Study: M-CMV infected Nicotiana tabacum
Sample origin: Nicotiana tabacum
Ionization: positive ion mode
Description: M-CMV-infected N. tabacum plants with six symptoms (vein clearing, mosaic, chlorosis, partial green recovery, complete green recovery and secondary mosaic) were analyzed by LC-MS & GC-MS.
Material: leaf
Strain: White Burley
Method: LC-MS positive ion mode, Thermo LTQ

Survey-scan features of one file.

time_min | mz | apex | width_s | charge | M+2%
6.18 | 628.1 | 2.1e4 | 8 | - | -
6.18 | 824.7 | 2.0e4 | 7 | - | -
6.18 | 849.8 | 1.6e4 | 4 | - | -
6.18 | 896.7 | 1.6e4 | 10 | - | -
6.18 | 822.7 | 1.5e4 | 8 | - | -
6.18 | 705.8 | 1.4e4 | 7 | - | -
6.18 | 834.3 | 1.4e4 | 6 | - | -
6.18 | 819.6 | 1.3e4 | 3 | 1 | -
6.18 | 839.8 | 1.2e4 | 4 | - | -
6.18 | 311.3 | 1.2e4 | 5 | - | -
6.18 | 536.3 | 1.2e4 | 5 | - | -
6.18 | 617.7 | 1.1e4 | 5 | - | -
6.18 | 724.9 | 1.0e4 | 3 | - | -
6.18 | 948.7 | 1.0e4 | 8 | - | -
6.19 | 902.7 | 2.4e4 | 9 | - | -
6.19 | 944.0 | 2.3e4 | 4 | - | -
6.19 | 792.0 | 2.0e4 | 6 | - | -
6.19 | 836.1 | 1.6e4 | 8 | - | -
6.19 | 912.8 | 1.5e4 | 6 | - | -
6.19 | 848.9 | 1.4e4 | 8 | - | -
6.19 | 624.5 | 1.2e4 | 7 | - | -
6.19 | 767.2 | 1.2e4 | 3 | - | -
6.19 | 756.6 | 1.1e4 | 6 | - | -
6.20 | 615.7 | 4.0e4 | 6 | - | -
6.20 | 980.1 | 3.4e4 | 7 | - | -
6.20 | 390.4 | 3.2e4 | 2 | - | -
6.20 | 917.8 | 2.1e4 | 8 | - | -
6.20 | 877.9 | 2.1e4 | 8 | - | -
6.20 | 791.8 | 1.5e4 | 7 | - | -
6.20 | 916.5 | 1.5e4 | 4 | - | -
6.20 | 953.9 | 1.3e4 | 6 | - | -
6.20 | 688.3 | 1.1e4 | 4 | - | -
6.20 | 629.6 | 1.1e4 | 6 | - | -
6.20 | 868.0 | 1.1e4 | 3 | - | -
6.20 | 721.9 | 1.0e4 | 6 | - | -
6.20 | 803.9 | 5.9e4 | 4 | - | -
6.20 | 798.5 | 5.2e4 | 6 | - | -
6.20 | 905.7 | 3.2e4 | 9 | - | -
6.20 | 785.6 | 1.4e4 | 5 | - | -
6.20 | 751.6 | 1.3e4 | 5 | 1 | -
6.21 | 880.2 | 4.3e4 | 2 | - | -
6.21 | 585.8 | 2.1e4 | 3 | - | -
6.21 | 862.8 | 2.0e4 | 8 | - | -
6.21 | 641.8 | 1.6e4 | 7 | - | -
6.21 | 998.3 | 1.6e4 | 3 | 1 | -
6.21 | 600.7 | 1.5e4 | 3 | - | -
6.21 | 772.8 | 1.1e4 | 7 | - | -
6.22 | 95.6 | 1.8e4 | 4 | - | -
6.22 | 821.6 | 1.2e4 | 4 | - | -
6.22 | 955.0 | 1.2e4 | 6 | - | -
6.22 | 974.5 | 1.1e4 | 3 | - | -
6.22 | 994.4 | 1.0e4 | 8 | 1 | -
6.22 | 971.9 | 1.0e4 | 11 | - | -
6.23 | 409.2 | 5.5e4 | 2 | 1 | -
6.23 | 594.1 | 4.8e4 | 3 | 1 | -
6.23 | 925.8 | 4.4e4 | 3 | - | -
6.23 | 799.6 | 4.2e4 | 5 | - | -
6.23 | 599.7 | 1.9e4 | 4 | - | -
6.23 | 863.8 | 1.9e4 | 7 | - | -
6.23 | 845.5 | 1.8e4 | 3 | 1 | -
6.23 | 853.9 | 1.6e4 | 3 | - | -
6.23 | 929.4 | 1.4e4 | 6 | - | -
6.23 | 950.7 | 1.3e4 | 8 | - | -
6.23 | 594.4 | 4.7e4 | 3 | 1 | -
6.23 | 845.7 | 2.3e4 | 5 | 1 | -
6.23 | 924.6 | 1.8e4 | 10 | - | -
6.23 | 951.9 | 1.6e4 | 3 | - | -
6.23 | 627.2 | 1.4e4 | 3 | - | -
6.23 | 921.8 | 1.4e4 | 10 | 1 | -
6.23 | 842.6 | 1.4e4 | 5 | - | -
6.23 | 855.6 | 1.3e4 | 6 | - | -
6.23 | 889.7 | 1.3e4 | 9 | - | -
6.23 | 802.5 | 1.3e4 | 6 | - | -
6.23 | 978.0 | 1.2e4 | 3 | - | -
6.23 | 725.8 | 1.2e4 | 2 | - | -
6.23 | 941.7 | 1.2e4 | 8 | - | -
6.23 | 955.8 | 1.2e4 | 7 | - | -
6.23 | 795.7 | 1.1e4 | 8 | - | -
6.24 | 800.5 | 4.5e4 | 6 | - | -
6.24 | 878.7 | 2.4e4 | 10 | - | -
6.24 | 626.3 | 2.4e4 | 2 | 1 | -
6.24 | 865.8 | 2.3e4 | 15 | - | -
6.24 | 703.7 | 2.3e4 | 3 | - | -
6.24 | 864.9 | 2.3e4 | 9 | - | -
6.24 | 909.5 | 1.8e4 | 6 | - | -
6.24 | 628.6 | 1.8e4 | 3 | - | -
6.24 | 894.8 | 1.2e4 | 9 | - | -
6.24 | 952.6 | 1.2e4 | 10 | - | -
6.24 | 664.0 | 1.1e4 | 4 | - | -
6.25 | 747.7 | 5.8e4 | 3 | 1 | 25
6.25 | 840.3 | 2.7e4 | 6 | - | -
6.25 | 303.6 | 1.4e4 | 4 | - | -
6.25 | 726.7 | 1.3e4 | 5 | - | -
6.25 | 820.8 | 1.3e4 | 2 | - | -
6.25 | 993.9 | 1.1e4 | 4 | - | -
6.25 | 429.5 | 1.1e4 | 6 | - | -
6.25 | 797.8 | 2.5e4 | 7 | - | -
6.25 | 788.8 | 2.3e4 | 5 | - | -
6.25 | 681.9 | 1.9e4 | 3 | 1 | -
6.25 | 808.2 | 1.8e4 | 2 | - | -
